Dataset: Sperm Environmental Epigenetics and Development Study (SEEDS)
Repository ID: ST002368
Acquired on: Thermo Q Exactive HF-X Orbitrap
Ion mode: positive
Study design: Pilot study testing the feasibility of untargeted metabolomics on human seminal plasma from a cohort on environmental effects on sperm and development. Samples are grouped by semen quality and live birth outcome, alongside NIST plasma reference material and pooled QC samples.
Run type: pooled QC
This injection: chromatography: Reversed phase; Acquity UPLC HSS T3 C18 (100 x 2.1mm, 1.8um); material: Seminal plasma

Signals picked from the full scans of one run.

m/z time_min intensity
93.6019 0.45 6.7e8
112.1122 0.45 2.7e8
102.6169 0.45 2.1e8
102.1152 0.47 2.2e9
203.2231 0.47 9.1e8
85.0886 0.47 7.9e8
93.6020 0.47 7.9e8
146.1653 0.47 4.0e8
112.1121 0.47 3.3e8
105.0033 0.47 2.5e8
102.6169 0.47 2.4e8
84.9598 0.47 1.3e8
84.0808 0.47 1.0e8
204.2264 0.47 9.8e7
94.1036 0.47 8.6e7
86.9927 0.47 8.3e7
102.6138 0.47 3.2e7
130.1421 0.47 3.0e7
129.1387 0.49 3.9e8
119.0190 0.49 2.8e8
130.9653 0.49 8.1e7
105.0034 0.50 9.3e8
102.9703 0.50 7.9e8
116.9859 0.50 1.7e8
93.6019 0.50 1.6e8
132.9983 0.50 1.3e8
106.0041 0.50 1.2e8
148.9758 0.50 1.2e8
216.9506 0.50 1.0e8
218.9836 0.50 9.1e7
101.0085 0.50 9.0e7
142.5896 0.50 6.1e7
120.0198 0.50 5.6e7
133.0346 0.50 5.6e7
151.0088 0.50 5.0e7
147.0139 0.50 4.4e7
140.9525 0.50 4.3e7
137.0296 0.50 3.9e7
87.9936 0.50 3.5e7
232.9281 0.50 3.4e7
126.9369 0.50 2.8e7
234.9611 0.50 2.8e7
120.9809 0.52 4.4e8
119.0190 0.52 4.2e8
130.0864 0.52 1.6e8
204.1343 0.52 6.9e7
213.0982 0.52 6.5e7
144.9476 0.52 5.5e7
131.0816 0.52 5.1e7
261.1556 0.52 4.9e7
158.9632 0.52 4.8e7
72.0808 0.52 4.3e7
89.1074 0.52 3.3e7
156.0768 0.54 6.4e7
130.0864 0.55 1.5e8
169.0948 0.57 7.5e7
174.9381 0.57 3.8e7
294.9389 0.57 3.7e7
122.9246 0.57 3.1e7
207.0507 0.57 2.7e7
142.9484 0.58 3.4e7
175.1191 0.60 1.6e9
203.0526 0.60 8.4e7
110.0714 0.60 6.2e7
104.1086 0.62 7.8e7
258.1101 0.63 3.2e9
239.1060 0.63 1.1e9
102.0551 0.63 1.6e8
90.0551 0.63 1.3e8
184.0734 0.63 6.7e7
134.0449 0.63 5.5e7
133.0609 0.63 3.9e7
131.0534 0.63 3.4e7
98.9843 0.65 7.2e7
121.0721 0.65 7.0e7
280.0920 0.65 4.1e7
262.1033 0.65 2.8e7
203.0526 0.67 2.2e8
235.0925 0.67 1.4e8
204.0979 0.67 5.5e7
99.0441 0.67 4.0e7
138.0548 0.67 3.3e7
132.0768 0.68 3.1e9
127.0391 0.68 1.1e8
98.9842 0.68 6.8e7
470.2416 0.68 5.3e7
304.1614 0.68 5.2e7
313.8298 0.68 5.0e7
490.2152 0.70 8.8e7
244.0791 0.70 6.8e7
205.0819 0.70 4.5e7
144.0656 0.70 4.3e7
134.0811 0.70 2.8e7
253.1294 0.72 1.2e8
70.0652 0.72 5.1e7
204.0867 0.73 8.2e8
222.0973 0.73 3.5e8
186.0762 0.73 3.4e8
138.0550 0.73 3.3e8
276.1190 0.73 2.2e8
320.1088 0.73 7.2e7
376.1462 0.73 6.1e7
96.0445 0.73 4.5e7
162.1125 0.73 4.1e7
168.0656 0.73 4.1e7
465.1694 0.73 3.0e7
120.0656 0.75 5.5e7
259.0925 0.76 1.8e8
394.5307 0.76 8.8e7
591.2928 0.76 5.8e7
278.1064 0.76 5.6e7
336.1401 0.76 5.3e7
296.1497 0.76 4.7e7
504.2053 0.76 3.6e7
241.0820 0.76 3.3e7
74.0965 0.76 2.9e7
231.0988 0.76 2.8e7
258.1449 0.77 2.7e8
118.1227 0.77 1.1e8
267.6295 0.77 1.1e8
377.1303 0.77 5.8e7
202.0824 0.77 3.5e7
84.0445 0.77 3.3e7
176.1283 0.77 3.2e7
114.0915 0.77 3.0e7
190.0712 0.79 2.8e7
249.1082 0.80 8.3e7
104.1071 0.82 1.8e8
215.0163 0.82 1.4e8
175.0239 0.82 8.7e7
101.0234 0.82 5.3e7
158.0814 0.82 3.9e7
98.9843 0.82 3.1e7
83.0128 0.82 2.9e7
319.1401 0.84 3.4e7
187.0579 0.84 2.9e7
160.1333 0.86 1.8e8
277.1030 0.86 1.7e8
267.1088 0.86 1.5e8
177.0395 0.87 1.0e8
314.6378 0.87 4.0e7
369.1875 0.89 9.3e7
72.0807 0.89 5.0e7
553.2783 0.89 2.8e7
118.0863 0.91 3.0e9
244.0927 0.91 3.9e7
118.0862 0.93 4.5e9
315.1660 0.93 5.6e7
119.0896 0.95 2.4e8
230.1134 0.95 2.2e8
196.0605 0.95 4.7e7
372.1875 0.95 4.0e7
252.0953 0.95 3.1e7
72.0808 0.97 2.9e8
213.0869 0.97 3.5e7
195.0765 0.97 3.2e7
171.0764 0.97 3.0e7
205.1263 0.99 2.6e8
139.0503 1.01 1.1e8
378.1507 1.05 3.6e8
447.7162 1.07 8.6e7
447.9669 1.07 7.6e7
373.1719 1.07 3.3e7
190.9639 1.07 2.8e7
133.0319 1.09 6.7e7
129.0178 1.11 2.8e7
215.0162 1.14 1.3e9
129.0183 1.14 1.0e9
139.0026 1.14 5.7e8
157.0132 1.14 2.0e8
175.0238 1.14 1.8e8
193.0343 1.14 1.6e8
308.0210 1.14 9.8e7
210.0608 1.14 5.9e7
407.0431 1.14 5.4e7
87.0077 1.14 4.4e7
212.0078 1.14 4.3e7
171.0288 1.14 3.2e7
437.9727 1.14 3.0e7
169.0356 1.17 1.4e9
361.0624 1.19 6.0e7
139.0027 1.21 4.0e8
187.1078 1.21 1.6e8
116.0707 1.21 3.0e7
129.0183 1.22 8.0e8
157.0133 1.22 1.6e8
111.0077 1.22 1.5e8
195.1109 1.22 5.5e7
258.1083 1.22 3.6e7
368.6589 1.25 2.8e7
262.1284 1.27 5.8e7
210.5975 1.28 7.4e7
137.0459 1.30 5.5e8
248.1492 1.30 2.6e8
396.1513 1.30 3.1e7
104.1071 1.34 6.9e7
235.0608 1.36 7.5e8
177.0579 1.36 3.6e8
166.0724 1.36 3.1e8
159.0473 1.36 2.0e8
